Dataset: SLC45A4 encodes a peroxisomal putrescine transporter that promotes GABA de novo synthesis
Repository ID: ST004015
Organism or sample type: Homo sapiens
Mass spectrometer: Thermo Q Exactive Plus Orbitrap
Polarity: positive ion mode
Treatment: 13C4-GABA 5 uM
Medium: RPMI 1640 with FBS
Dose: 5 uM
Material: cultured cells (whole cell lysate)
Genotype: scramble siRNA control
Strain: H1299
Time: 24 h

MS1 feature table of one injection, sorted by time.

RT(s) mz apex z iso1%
386 322.185 9.2e4 - -
386 84.081 7.8e4 - -
386 87.056 6.5e4 - -
386 381.253 5.1e4 - -
386 299.970 4.9e4 - -
386 436.341 4.0e4 - -
386 399.250 4.0e4 - -
386 256.964 3.7e4 - -
386 182.117 3.7e4 - -
386 191.128 3.4e4 - -
386 237.944 3.3e4 - -
386 251.185 2.7e5 - -
386 297.990 1.8e5 - -
386 168.123 1.8e5 - -
386 178.122 1.5e5 - -
386 419.274 8.6e4 - -
386 167.055 7.3e4 - -
386 158.972 5.4e4 - -
386 207.159 4.5e4 - -
386 255.980 4.5e4 - -
386 208.075 4.2e4 - -
386 344.157 3.6e4 - -
386 101.060 3.4e4 - -
386 307.062 3.3e4 - -
386 235.153 3.1e4 - -
387 115.123 2.9e5 - -
387 144.982 2.2e5 - -
387 121.067 1.5e5 - -
387 186.043 1.3e5 - -
387 294.154 1.2e5 - -
387 103.043 1.1e5 - -
387 282.013 8.8e4 - -
387 212.149 8.5e4 - -
387 125.071 5.8e4 - -
387 117.091 5.2e4 - -
387 416.373 3.8e4 - -
387 518.943 3.7e4 - -
387 185.049 3.5e4 - -
387 144.032 3.2e4 - -
387 175.001 2.1e5 - -
387 379.251 1.3e5 - -
387 79.044 1.2e5 - -
387 281.029 8.3e4 - -
387 334.921 6.5e4 - -
387 226.180 6.4e4 - -
387 125.025 6.1e4 - -
387 361.183 5.6e4 - -
387 102.059 5.6e4 - -
387 112.979 4.0e4 - -
387 89.060 3.9e4 - -
387 223.096 3.4e4 - -
387 240.002 3.3e4 - -
387 318.889 3.2e4 - -
387 146.117 2.7e5 - -
387 117.066 1.1e5 - -
387 458.934 6.2e4 - -
387 419.314 4.8e4 - -
387 263.978 3.5e4 - -
387 211.096 3.3e4 - -
388 134.117 1.2e5 - -
388 200.893 9.1e4 - -
388 264.975 7.9e4 - -
388 127.123 4.6e4 - -
388 105.034 4.5e4 - -
388 192.138 4.4e4 - -
388 379.991 4.3e4 - -
388 172.097 4.0e4 - -
388 203.995 3.7e4 - -
388 99.092 3.7e4 - -
388 200.863 3.4e4 - -
388 178.880 3.4e4 - -
388 318.947 1.0e5 - -
388 420.969 9.1e4 - -
388 288.289 8.1e4 - -
388 322.989 7.3e4 - -
388 266.865 6.2e4 - -
388 338.964 1.0e5 - -
388 180.007 4.8e4 - -
388 122.945 4.7e4 - -
388 364.016 4.3e4 - -
388 170.117 3.6e4 - -
389 218.943 2.6e5 - -
389 184.920 2.6e5 - -
389 112.112 2.4e5 - -
389 360.957 2.4e5 - -
389 250.891 2.2e5 - -
389 198.989 1.9e5 - -
389 404.992 8.1e4 - -
389 286.941 6.9e4 - -
389 334.873 6.7e4 - -
389 312.891 6.4e4 - -
389 183.011 5.1e4 - -
389 258.935 4.7e4 - -
389 125.107 3.2e4 - -
389 442.961 1.5e5 - -
389 146.925 1.3e5 - -
389 240.999 1.1e5 - -
389 162.907 9.5e4 - -
389 290.883 5.1e4 - -
389 486.995 5.1e4 - -
389 141.138 4.4e4 - -
389 266.922 2.9e5 - -
389 226.930 1.8e5 - -
389 165.000 1.5e5 - -
389 239.977 1.5e5 - -
389 300.945 1.3e5 - -
389 208.025 1.2e5 - -
389 332.894 7.7e4 - -
389 244.959 7.1e4 - -
389 213.109 6.8e4 - -
389 408.937 6.7e4 - -
389 310.912 5.9e4 - -
389 348.977 5.8e4 - -
389 145.133 5.3e4 - -
390 380.899 2.1e5 - -
390 462.902 1.5e5 - -
390 450.948 1.5e5 - -
390 524.903 1.2e5 - -
390 281.951 1.1e5 - -
390 323.002 1.1e5 - -
390 422.884 1.1e5 - -
390 274.936 9.6e4 - -
390 402.881 9.5e4 - -
390 358.918 9.4e4 - -
390 266.974 9.2e4 - -
390 159.185 9.0e4 - -
390 252.928 8.9e4 - -
390 313.234 8.9e4 - -
390 212.935 8.4e4 - -
390 340.881 7.7e4 - -
390 464.882 6.5e4 - -
390 288.944 6.1e4 - -
390 241.973 6.1e4 - -
390 434.970 6.1e4 - -
390 337.104 3.0e5 1 24
390 248.004 2.5e5 - -
390 378.920 2.5e5 - -
390 362.956 2.2e5 - -
390 466.979 1.7e5 - -
390 522.923 1.5e5 - -
390 400.902 1.4e5 - -
390 282.949 1.4e5 - -
390 438.942 1.2e5 - -
390 363.954 1.2e5 - -
390 184.889 9.5e4 - -
390 107.120 5.6e4 - -
390 532.951 2.6e5 - -
390 167.168 1.9e5 - -
390 304.007 1.8e5 - -
390 187.119 1.7e5 - -
390 482.905 1.5e5 - -
390 352.959 1.5e5 - -
390 626.908 1.3e5 - -
390 393.297 1.2e5 - -
390 424.281 1.2e5 - -
390 628.885 1.2e5 - -
390 546.883 1.0e5 - -
390 438.916 9.7e4 - -
390 490.941 9.2e4 - -
390 465.206 8.1e4 - -
390 484.884 6.3e4 - -
390 160.034 6.0e4 - -
390 80.948 5.9e4 - -
391 263.984 2.9e5 - -
391 520.944 2.8e5 - -
391 542.926 2.7e5 - -
391 624.930 2.7e5 - -
391 460.923 2.5e5 - -
391 328.039 2.3e5 - -
391 646.911 1.5e5 - -
391 472.939 1.5e5 - -
391 564.909 1.4e5 - -
391 708.910 1.4e5 - -
391 586.890 1.3e5 - -
391 504.887 1.1e5 - -
391 250.177 1.1e5 - -
391 412.970 8.5e4 - -
391 174.127 6.7e4 - -
391 270.956 2.7e5 - -
391 277.089 2.0e5 - -
391 788.933 1.9e5 - -
391 500.305 1.8e5 - -
391 656.912 1.5e5 - -
391 574.909 1.4e5 - -
391 870.936 1.4e5 - -
391 728.913 1.4e5 - -
391 216.116 1.1e5 - -
391 706.932 2.4e5 - -
391 686.923 1.7e5 - -
391 498.954 1.6e5 - -
391 615.910 1.5e5 - -
391 668.892 1.4e5 - -
391 697.914 1.3e5 - -
391 670.944 1.3e5 - -
391 750.895 1.3e5 - -
391 952.939 1.2e5 - -
391 604.431 1.2e5 - -
391 860.962 1.2e5 - -
391 604.920 1.2e5 - -
391 872.915 1.1e5 - -
